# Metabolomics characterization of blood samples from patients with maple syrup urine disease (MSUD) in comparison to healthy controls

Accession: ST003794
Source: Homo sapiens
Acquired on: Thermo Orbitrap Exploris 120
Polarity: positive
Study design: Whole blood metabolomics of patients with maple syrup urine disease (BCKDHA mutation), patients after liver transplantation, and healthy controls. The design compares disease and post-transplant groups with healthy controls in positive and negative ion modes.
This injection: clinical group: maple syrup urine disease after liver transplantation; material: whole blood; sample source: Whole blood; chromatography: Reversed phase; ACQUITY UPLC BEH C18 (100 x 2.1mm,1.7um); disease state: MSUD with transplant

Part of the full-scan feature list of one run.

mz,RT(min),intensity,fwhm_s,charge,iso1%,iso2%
857.371,1.61,1.1e7,2,-,-,-
857.471,1.61,9.6e6,2,-,-,-
779.793,1.61,9.0e6,2,-,-,-
857.271,1.61,8.3e6,2,-,-,-
659.902,1.61,7.7e6,2,-,-,-
659.748,1.61,7.7e6,2,-,-,-
659.825,1.61,7.3e6,2,-,-,-
779.338,1.61,7.3e6,2,-,-,-
714.477,1.61,7.1e6,2,2,120,-
659.672,1.61,6.7e6,2,-,-,-
952.522,1.61,5.2e6,2,-,-,-
659.980,1.61,5.2e6,2,-,-,-
857.171,1.61,4.8e6,2,2,163,-
857.772,1.61,4.3e6,2,-,-,-
952.856,1.61,4.2e6,2,-,-,-
470.761,1.61,4.1e6,2,2,47,-
952.411,1.61,3.9e6,2,3,132,-
660.057,1.61,3.6e6,2,-,-,-
779.975,1.61,3.4e6,2,-,-,-
779.247,1.61,3.3e6,2,1,26,-
857.071,1.61,3.2e6,2,-,-,-
714.393,1.61,3.1e6,2,1,19,-
952.300,1.61,2.8e6,2,3,219,-
659.517,1.61,2.8e6,1,-,-,-
780.066,1.61,2.7e6,2,-,-,-
857.872,1.61,2.5e6,2,-,-,-
715.145,1.61,2.5e6,2,-,-,-
524.763,1.61,2.1e6,1,2,36,-
779.884,1.61,7.3e6,2,-,-,-
659.594,1.61,3.8e6,2,-,-,-
660.134,1.61,2.3e6,2,-,-,-
952.188,1.61,1.9e6,2,1,61,-
385.159,1.62,3.2e6,2,2,36,-
678.572,1.62,1.7e6,1,-,-,-
694.980,1.62,2.4e6,2,-,-,-
695.105,1.62,2.2e6,2,-,-,-
694.855,1.62,2.0e6,2,2,47,-
446.196,1.64,4.1e6,2,1,25,11
422.196,1.64,2.2e6,2,1,18,-
428.176,1.64,1.9e6,3,2,52,-
464.206,1.64,7.5e6,2,1,23,-
188.071,1.64,6.7e6,1,-,-,-
190.090,1.64,3.3e6,2,-,-,-
308.091,1.64,2.9e6,3,-,-,-
195.088,1.64,2.8e6,2,-,-,-
429.202,1.64,2.8e6,3,2,38,-
449.200,1.64,2.0e6,3,2,39,-
412.209,1.64,1.8e6,2,-,-,-
436.211,1.65,7.3e6,2,1,20,-
265.118,1.65,5.3e6,2,1,15,-
333.148,1.65,2.9e6,2,-,-,-
584.283,1.65,2.6e6,3,1,34,-
532.233,1.65,2.5e6,3,1,28,-
478.222,1.65,2.3e6,2,1,28,-
520.233,1.65,2.2e6,3,1,26,-
840.291,1.65,3.7e6,2,-,-,-
626.330,1.65,1.9e6,3,1,30,-
462.191,1.66,3.0e7,2,1,21,4
904.928,1.66,5.8e6,2,-,-,-
434.196,1.66,5.4e6,3,1,21,-
293.098,1.66,5.1e6,5,1,12,-
904.774,1.66,4.9e6,2,-,-,-
361.139,1.66,3.8e6,3,1,19,-
840.219,1.66,3.2e6,2,-,-,-
904.621,1.66,2.8e6,2,-,-,-
490.222,1.66,2.7e6,3,1,21,-
236.168,1.66,2.1e6,2,-,-,-
905.237,1.66,2.0e6,2,-,-,-
478.185,1.66,2.0e6,2,-,-,-
905.314,1.66,1.9e6,2,-,-,-
784.473,1.66,1.8e6,2,-,-,-
904.851,1.66,6.5e6,2,-,-,-
570.340,1.66,5.5e6,3,1,31,-
218.121,1.66,5.3e6,3,1,10,-
905.005,1.66,5.2e6,2,-,-,-
840.506,1.66,4.0e6,1,-,-,-
904.697,1.66,3.7e6,2,-,-,-
905.082,1.66,3.6e6,2,-,-,-
840.363,1.66,3.3e6,2,-,-,-
518.217,1.66,3.3e6,3,1,28,-
905.160,1.66,2.9e6,2,-,-,-
568.289,1.66,2.3e6,5,-,-,-
286.201,1.66,2.1e6,2,-,-,-
840.148,1.66,2.0e6,2,2,90,-
608.320,1.66,1.9e6,4,1,35,-
450.227,1.66,1.7e6,2,1,41,-
247.111,1.66,4.2e6,2,1,11,-
840.434,1.66,2.9e6,2,-,-,-
469.123,1.66,2.8e6,2,2,53,-
204.105,1.67,5.9e7,3,1,10,5
311.155,1.67,3.9e6,2,1,19,-
212.092,1.67,3.0e6,3,-,-,-
568.325,1.67,2.3e6,3,1,26,-
186.112,1.67,1.8e6,3,-,-,-
504.238,1.67,1.7e6,2,1,25,-
325.171,1.67,2.1e7,3,1,20,-
566.273,1.67,2.6e6,5,-,-,-
658.301,1.67,1.8e6,4,1,35,-
172.133,1.68,3.4e6,3,1,10,-
321.131,1.68,2.3e6,3,-,-,-
299.149,1.69,4.7e6,3,1,16,-
165.076,1.69,2.9e6,3,-,-,-
618.306,1.69,1.9e6,4,1,35,-
502.222,1.70,2.9e6,3,1,25,-
261.127,1.71,5.6e7,3,1,12,4
296.070,1.72,2.3e7,3,1,12,4
441.246,1.72,1.8e6,4,1,22,-
254.059,1.72,2.2e8,3,1,11,5
276.041,1.72,7.5e6,2,1,11,-
550.278,1.72,3.5e6,6,1,29,-
202.078,1.72,2.4e6,40,-,-,-
292.015,1.72,2.2e6,2,-,-,-
409.220,1.72,2.0e6,3,1,25,-
403.233,1.74,1.7e6,18,1,25,-
626.354,1.74,2.2e6,3,1,39,-
604.327,1.74,1.8e6,4,1,28,-
440.337,1.75,2.9e6,3,1,22,-
552.330,1.75,4.8e6,3,1,25,-
393.225,1.75,1.9e6,4,1,24,-
335.222,1.75,2.0e6,8,1,26,-
616.177,1.76,2.7e7,3,1,37,8
315.134,1.76,3.7e6,6,1,19,-
466.316,1.77,4.7e6,4,1,28,4
614.182,1.77,1.7e6,3,1,42,-
423.235,1.78,4.3e6,5,1,21,-
418.280,1.78,3.6e6,4,1,20,-
166.086,1.81,3.7e6,4,1,10,-
536.335,1.82,2.2e6,5,1,27,-
424.342,1.82,8.1e6,3,1,27,4
400.342,1.84,1.9e7,3,1,26,-
228.196,1.84,4.2e6,4,1,12,-
426.358,1.85,1.8e7,3,1,27,3
98.512,1.86,1.1e7,14,-,-,-
110.020,1.86,1.7e7,2,-,-,-
432.311,1.86,3.1e6,4,1,28,-
428.373,1.88,9.7e6,2,1,27,4
450.322,1.88,6.7e6,5,1,27,4
163.112,1.88,2.4e6,4,1,11,-
331.248,1.88,2.3e6,7,1,19,-
400.269,1.88,1.9e6,5,1,23,-
110.020,1.88,1.8e7,1,-,-,-
405.225,1.88,1.8e6,5,1,21,-
353.230,1.88,1.8e6,4,1,17,-
407.240,1.88,1.7e6,6,1,21,-
524.371,1.90,2.6e6,14,1,27,7
158.154,1.91,3.9e6,4,1,8,-
110.020,1.93,1.9e7,4,-,-,-
89.507,1.93,4.8e6,12,-,-,-
387.193,1.93,4.1e6,4,1,19,-
432.251,1.93,2.0e6,4,-,-,-
286.144,1.94,3.7e6,5,1,17,-
548.318,1.94,3.5e6,8,2,59,-
295.227,1.94,1.9e6,12,1,19,-
460.270,1.97,1.3e7,6,1,28,4
415.212,1.97,1.3e7,5,1,27,4
453.168,1.97,8.0e6,6,1,24,6
432.238,1.97,5.3e6,6,1,27,4
437.194,1.97,3.5e6,6,1,24,-
380.256,1.99,2.7e6,4,1,24,-
110.020,2.01,1.9e7,2,-,-,-
468.309,2.01,2.9e6,4,1,23,5
195.102,2.01,2.4e6,4,1,12,-
89.507,2.02,5.2e6,2,-,-,-
110.020,2.02,2.3e7,2,-,-,-
98.512,2.02,1.2e7,3,-,-,-
154.990,2.03,4.1e6,19,-,-,-
113.964,2.03,2.0e6,19,-,-,-
182.985,2.03,5.9e6,16,1,6,-
112.018,2.03,2.7e6,26,-,-,-
412.306,2.03,2.0e6,5,1,24,6
110.020,2.04,2.4e7,5,-,-,-
89.507,2.04,5.8e6,2,-,-,-
494.324,2.04,4.0e6,4,1,27,4
369.352,2.04,2.4e6,6,1,28,4
110.522,2.04,2.1e6,18,-,-,-
141.959,2.04,2.0e6,13,-,-,-
111.020,2.04,6.7e6,27,-,-,-
502.293,2.06,7.5e6,4,1,27,5
544.340,2.06,4.6e6,4,1,33,5
542.322,2.08,2.0e6,4,1,29,5
520.340,2.08,1.6e7,4,1,29,5
144.982,2.09,3.5e6,6,-,-,-
74.096,2.11,6.4e6,1,-,-,-
399.251,2.12,3.3e6,3,1,19,3
102.128,2.13,5.5e6,9,-,-,-
74.096,2.15,7.0e6,4,-,-,-
124.087,2.15,3.0e6,12,-,-,-
81.045,2.16,2.9e6,14,-,-,-
101.071,2.16,1.7e6,11,-,-,-
124.087,2.18,2.6e6,2,-,-,-
102.128,2.18,5.9e6,2,-,-,-
110.020,2.20,4.1e6,4,-,-,-
74.096,2.22,6.5e6,1,-,-,-
124.087,2.24,2.9e6,3,-,-,-
102.128,2.25,6.6e6,2,-,-,-
682.364,2.25,2.4e6,3,1,37,10
654.332,2.25,1.8e6,3,1,34,8
81.045,2.25,4.2e6,22,-,-,-
496.340,2.26,3.1e7,10,1,28,-
518.322,2.26,4.7e6,13,1,26,-
